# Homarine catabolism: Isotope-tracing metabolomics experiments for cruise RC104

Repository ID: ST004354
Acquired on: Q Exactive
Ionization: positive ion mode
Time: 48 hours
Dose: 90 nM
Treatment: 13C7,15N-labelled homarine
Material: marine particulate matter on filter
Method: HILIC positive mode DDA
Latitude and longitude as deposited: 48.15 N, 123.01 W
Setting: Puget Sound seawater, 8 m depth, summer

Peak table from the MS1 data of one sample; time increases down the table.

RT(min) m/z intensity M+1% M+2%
2.40 358.2066 2.1e5 - -
2.40 101.0600 2.0e5 - -
2.40 273.0731 2.0e5 - -
2.40 308.2063 1.8e5 - -
2.40 184.1331 1.8e5 - -
2.40 312.1648 1.8e5 - -
2.40 88.0398 1.7e5 - -
2.40 314.1804 1.5e5 - -
2.40 83.0497 1.3e5 - -
2.40 298.1492 1.2e5 - -
2.40 293.1702 1.2e5 - -
2.40 150.0760 1.2e5 - -
2.40 296.1701 9.9e4 - -
2.42 284.1700 1.1e6 14 -
2.42 267.1435 3.6e5 - -
2.42 206.1385 3.2e5 9 -
2.42 249.1330 1.5e5 - -
2.44 64.0165 1.1e5 - -
2.47 139.0178 1.4e5 - -
2.49 257.1128 4.8e5 12 -
2.49 408.2223 1.0e5 - -
2.72 260.1125 5.4e5 12 2
2.76 124.0968 1.1e5 - -
2.79 96.0448 4.7e5 - -
2.90 123.0553 1.7e5 8 -
3.01 97.0400 1.7e5 5 -
3.51 203.1389 2.7e5 - -
3.78 252.1089 2.0e6 - -
3.78 150.1124 1.7e6 7 1
3.85 136.0617 7.3e5 8 4
3.85 253.1121 2.8e5 18 18
3.85 253.1061 1.4e5 - -
3.87 233.1494 9.9e4 - -
3.97 170.1174 5.1e5 9 -
3.97 233.1858 2.2e5 - -
3.97 142.1226 1.9e5 7 -
3.99 139.0501 9.8e5 7 -
3.99 188.1280 4.2e5 9 -
4.01 121.0397 1.2e6 6 -
4.06 93.0451 9.6e4 - -
4.25 189.1232 1.9e5 9 -
4.37 124.0393 3.1e6 8 2
4.37 125.0364 1.1e5 - -
4.61 88.0762 1.6e5 5 -
4.63 209.1031 7.0e5 - -
4.63 214.0643 4.2e5 - -
4.63 192.0766 2.2e5 9 -
4.63 226.1296 1.1e5 11 -
4.66 254.1609 3.5e5 11 -
4.73 115.0868 9.7e4 9 -
4.87 154.0531 1.8e5 4 5
4.87 219.1337 1.3e5 12 -
4.90 268.1037 1.8e6 13 3
4.90 132.1019 1.8e5 6 -
4.97 269.1007 1.1e5 - -
5.01 139.0590 3.0e5 - -
5.11 62.0607 1.2e5 - -
5.14 119.0353 1.1e5 16 -
5.16 139.0653 5.0e5 14 15
5.18 137.0587 1.9e6 - -
5.18 139.0590 4.8e5 - -
5.20 136.0616 2.3e7 10 5
5.20 140.0624 2.9e5 - -
5.20 198.0793 1.8e5 6 4
5.30 182.0810 9.9e5 9 -
5.30 190.1015 1.4e5 - -
5.49 107.9671 1.0e5 - -
5.56 114.0664 3.4e5 4 -
5.72 380.1910 9.4e4 - -
5.74 408.2223 1.0e5 - -
5.90 154.0531 8.3e5 5 5
5.90 163.1327 1.5e5 - -
5.90 339.2638 1.4e5 - -
5.96 199.1109 2.0e5 10 -
5.99 64.0165 1.7e5 - -
6.04 138.4752 9.7e4 - -
6.06 143.0654 1.9e6 - -
6.06 146.5327 1.3e5 - -
6.08 196.1079 5.1e5 - -
6.08 146.1170 1.3e5 - -
6.08 146.0430 9.7e4 - -
6.10 174.0218 4.7e5 - -
6.12 204.1284 7.6e5 - -
6.12 141.0734 1.0e5 - -
6.14 145.0721 2.8e7 - -
6.14 141.0586 1.9e5 - -
6.14 125.0742 1.7e5 - -
6.16 146.0752 1.0e8 0 -
6.16 138.0548 8.1e7 8 -
6.16 145.0781 1.5e7 - -
6.16 144.0687 6.2e6 - -
6.16 144.0750 4.1e6 - -
6.16 143.0654 2.2e6 - -
6.16 101.0826 8.0e5 - -
6.16 94.0655 6.8e5 9 -
6.16 100.0793 1.8e5 - -
6.16 100.0856 1.3e5 - -
6.16 142.0683 1.2e5 - -
6.16 147.0759 1.0e5 - -
6.17 143.0717 6.7e5 - -
6.17 139.0519 4.4e5 - -
6.17 215.0927 1.9e5 - -
6.17 96.0448 1.0e5 - -
6.17 283.1227 1.0e5 - -
6.19 203.1250 1.9e5 - -
6.21 142.0620 7.0e5 - -
6.21 119.0605 1.6e5 - -
6.21 145.6196 1.5e5 - -
6.21 146.5328 1.5e5 - -
6.21 203.1313 1.3e5 - -
6.21 137.6362 1.2e5 - -
6.21 138.4753 1.1e5 - -
6.23 168.0572 9.6e4 - -
6.28 215.0928 2.1e5 - -
6.28 100.0760 1.0e5 - -
6.32 146.1171 1.6e5 - -
6.32 284.1965 1.4e5 - -
6.35 140.0614 1.3e5 - -
6.37 158.1174 1.3e5 - -
6.39 61.0404 7.5e5 - -
6.42 90.0918 4.9e5 - -
6.53 136.1121 4.2e5 - -
6.62 234.0768 1.2e5 - -
6.66 103.0546 1.5e5 11 -
6.69 166.0861 2.6e6 11 2
6.69 120.0809 1.6e6 9 2
6.78 118.1228 4.0e5 6 -
6.88 188.0916 3.2e5 9 -
6.90 155.0814 8.2e5 7 -
6.92 138.0428 5.0e5 - -
6.99 138.0427 6.1e5 - -
7.02 137.0457 1.0e7 11 4
7.02 159.0276 4.3e5 11 3
7.02 140.0494 1.9e5 19 13
7.04 182.1036 9.7e5 12 4
7.11 124.0412 1.0e5 - -
7.16 228.0976 2.8e5 12 -
7.16 113.0478 1.0e5 - -
7.18 112.0508 1.8e6 6 -
7.23 212.1392 4.0e5 11 -
7.25 144.1018 2.7e6 7 1
7.25 168.1494 1.2e5 8 -
7.27 113.1075 2.5e5 7 -
7.27 120.1020 9.5e4 - -
7.32 128.0697 2.7e5 - -
7.32 162.1123 1.7e5 - -
7.34 127.0727 1.3e7 0 -
7.36 128.0760 4.1e5 - -
7.39 184.0637 2.1e5 6 -
7.41 76.0763 9.5e6 0 -
7.43 285.1441 8.7e6 14 1
7.43 151.1440 1.4e5 - -
7.43 283.1286 1.0e5 19 -
7.45 77.0796 3.1e5 7 -
7.47 157.0971 2.5e6 7 -
7.49 146.0753 9.2e5 - -
7.49 138.0549 6.8e5 - -
7.49 145.0720 2.2e5 - -
7.49 145.0783 1.2e5 - -
7.54 118.0654 3.6e5 - -
7.56 132.1019 3.1e6 8 2
7.56 86.0969 4.9e5 8 2
7.56 133.0989 1.0e5 - -
7.61 152.0705 8.6e5 7 -
7.61 160.0967 2.9e5 - -
7.61 162.1124 2.3e5 8 -
7.63 106.0865 1.9e5 7 -
7.72 119.0833 3.6e5 - -
7.74 190.0894 1.6e5 - -
7.74 189.1232 9.8e4 - -
7.76 118.0654 4.0e5 - -
7.80 179.0046 2.3e5 - -
7.84 174.1123 4.0e5 8 -
7.84 118.1098 1.8e5 - -
7.84 194.0844 1.5e5 - -
7.88 118.0943 9.0e5 6 -
7.88 118.0629 2.4e5 - -
7.88 118.4178 1.6e5 - -
7.88 117.7561 1.4e5 - -
7.92 118.0862 2.4e8 6 -
7.92 119.0833 1.1e6 7 -
7.92 176.1392 1.0e6 8 -
7.92 204.1229 6.2e5 13 -
7.92 124.0410 3.4e5 - -
7.92 235.1649 1.9e5 - -
7.94 141.0657 2.0e6 6 -
7.96 94.0455 5.9e5 - -
7.96 117.7550 3.3e5 - -
7.96 118.4189 3.2e5 - -
7.96 64.0165 1.5e5 - -
7.96 118.0718 1.1e5 - -
7.98 183.0763 2.0e5 - -
7.98 133.0719 1.2e5 - -
8.02 152.0565 7.4e5 10 4
8.02 242.1496 3.6e5 13 -
8.02 118.1109 1.5e5 - -
8.02 118.1041 9.6e4 - -
8.04 62.0607 2.8e5 - -
8.04 94.5460 1.2e5 - -
8.07 268.1036 2.9e5 18 -
